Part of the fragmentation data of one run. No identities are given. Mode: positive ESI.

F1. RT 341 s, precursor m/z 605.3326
large: m/z 277.1437,247.1326,235.1331,301.1436,343.1544,331.1524
medium: m/z 165.0547,361.1615,189.0551,313.1420
small: m/z 161.0599,460.2775,278.1465,203.0702,287.1653,231.0640,325.1460,171.0447,236.1365,272.8488,69.0703,93.0702,147.0441,409.2012,57.0414,53.9060

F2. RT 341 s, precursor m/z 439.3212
large: m/z 95.0858,121.1012,107.0857,189.1636,109.1014,81.0704,135.1166,203.1793,133.1011,147.1167,177.1636,119.0856,123.1169,161.1322,137.1324,93.0702,185.1324,149.1323
medium: m/z 163.1480,105.0700,69.0704,64.0937,85.0651,175.1475,159.1163,189.1272,173.1323,145.1010,187.1481,191.1791,83.0859,217.1948,215.1430,171.1167,199.1477,201.1635

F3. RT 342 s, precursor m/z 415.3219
large: m/z 161.1327,147.1172,95.0861,135.1170,191.1799,107.0860,149.1328,203.1806,121.1016,163.1486,189.1641,109.1015,133.1019,81.0707,119.0861,179.1435,93.0705
medium: m/z 123.1173,159.1168,175.1482,105.0704,69.0706,201.1642,187.1487,173.1328,125.0965,137.1328,207.1391,57.0706,67.0549,83.0861,97.1019,397.3127,145.1018,215.1798
small: m/z 177.1644

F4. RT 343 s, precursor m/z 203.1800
large: m/z 203.1799,147.1171,95.0861,105.0704,133.1015,119.0860,109.1017,81.0705,107.0861,161.1328
medium: m/z 121.1017,123.1173,161.0965,69.0706,93.0706,175.1487,84.9603,67.0552,91.0551,145.1018,55.0550,135.1172,83.0861
small: m/z 148.1211,160.1243,175.1121,57.0706,159.1172,79.0546,65.9106,131.0855,97.1019,120.0894,157.1012,180.9841,134.1052

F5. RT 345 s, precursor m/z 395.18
large: m/z 98.0968,311.1174
medium: m/z 182.1539
small: m/z 147.1170,312.1192,294.0902,81.0703,145.1013,95.0859,395.1753,187.1483,133.1012,99.0999,109.1014,135.1169,191.1788,85.0653,69.0705,96.0810,173.1330,57.0705,121.1010,93.0702,159.1166,161.1325,107.0857,149.1328,131.0855,293.1054,329.1993,105.0701,119.0859,201.1639

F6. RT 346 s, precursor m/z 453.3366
large: m/z 95.0860,137.1326,81.0704,109.1015,123.1170,107.0860,121.1012,135.1168,119.0856,147.1171,175.1480,407.3340,133.1011
medium: m/z 453.3370,201.1644,63.9406,63.9444,189.1642,187.1480,145.1011,69.0705,149.1325,159.1173,173.1329,171.1162,67.0548,93.0701,161.1324,83.0860,163.1482,105.0703,227.1431,211.1482,217.1589,157.1015,114.0917

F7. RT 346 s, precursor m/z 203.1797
large: m/z 203.1795,147.1169,95.0860,109.1015,133.1013,119.0857,105.0703,107.0859,161.1327,81.0704,121.1014
medium: m/z 84.9602,123.1171,93.0705,69.0705,175.1477,91.0546,67.0547,145.1012,135.1169,55.0549,148.1206
small: m/z 116.9518,83.0861,157.1012,131.0859,161.0968,162.9738,160.1229,162.1368,185.1321,96.0891,159.1175,180.9841,110.1049,111.9694

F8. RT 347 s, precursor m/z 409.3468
large: m/z 203.1793,177.1637,95.0859,149.1324,121.1013,107.0858,205.1586,109.1014,175.1480,163.1481,81.0704,147.1167,133.1012,189.1637,135.1169,187.1479,119.0856,105.0701,93.0702,161.1323,163.1118
medium: m/z 145.1010,123.1171,201.1637,191.1789,159.1168,69.0705,63.9887,173.1328,83.0859,67.0548,409.3480,219.1748,97.1013,79.0546,137.1324

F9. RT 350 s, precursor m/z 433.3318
large: m/z 191.1795,95.0860,147.1165,133.1014,109.1016,121.1012,189.1638,107.0860,125.0961,119.0857,135.1168,149.1322,81.0701,163.1472
medium: m/z 161.1326,137.1326,111.0808,201.1636,175.1479,69.0704,397.3092,203.1797,167.1070,207.1386,159.1169,145.1014,105.0701,123.1169,93.0704,173.1324,114.0915,151.1119,187.1481,83.0859,189.1275,191.1063

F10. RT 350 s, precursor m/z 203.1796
large: m/z 147.1167,203.1793,133.1011,105.0701,95.0859,109.1014,119.0856,161.1322,81.0703,107.0857
medium: m/z 121.1012,69.0705,175.1479,93.0702,91.0546,123.1170,67.0548,135.1167,148.1200
small: m/z 55.0549,57.0705,84.9602,83.0859,160.1243,145.1011,79.0547,134.1044,106.0733,159.1161,65.9100,97.1015,96.0893,110.1048,120.0888,162.1357,162.9745

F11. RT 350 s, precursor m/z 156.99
large: m/z 115.9643,74.9381
medium: m/z 133.9747,125.0027,92.9485,106.9923
small: m/z 97.0080,116.9733,110.0715,78.9976,156.9907,142.0778,72.9377,113.9639

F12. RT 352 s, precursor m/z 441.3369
large: m/z 95.0860,161.1328,109.1015,121.1015,159.1169,189.1639,147.1167,81.0704,145.1013,135.1167,107.0859,163.1481,133.1010,119.0856,123.1168,175.1483,149.1327,69.0704,205.1590,173.1331,187.1480,93.0702,137.1325,177.1641,83.0860,201.1635,203.1800,105.0703,215.1795
medium: m/z 185.1326,191.1798,157.1013,365.2840,203.1433,131.0856,199.1486

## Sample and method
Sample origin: Euphorbiaceae
Mass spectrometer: Q-Exactive Plus
Preparation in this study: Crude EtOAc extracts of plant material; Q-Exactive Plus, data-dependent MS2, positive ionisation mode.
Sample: method: Q-Exactive Plus, ddMS2, positive mode; setting: New Caledonia; extract: ethyl acetate; material: plant crude extract
Title: New Caledonian Euphorbiaceae part1
Tags: euphorbiaceae, new-caledonia
Repository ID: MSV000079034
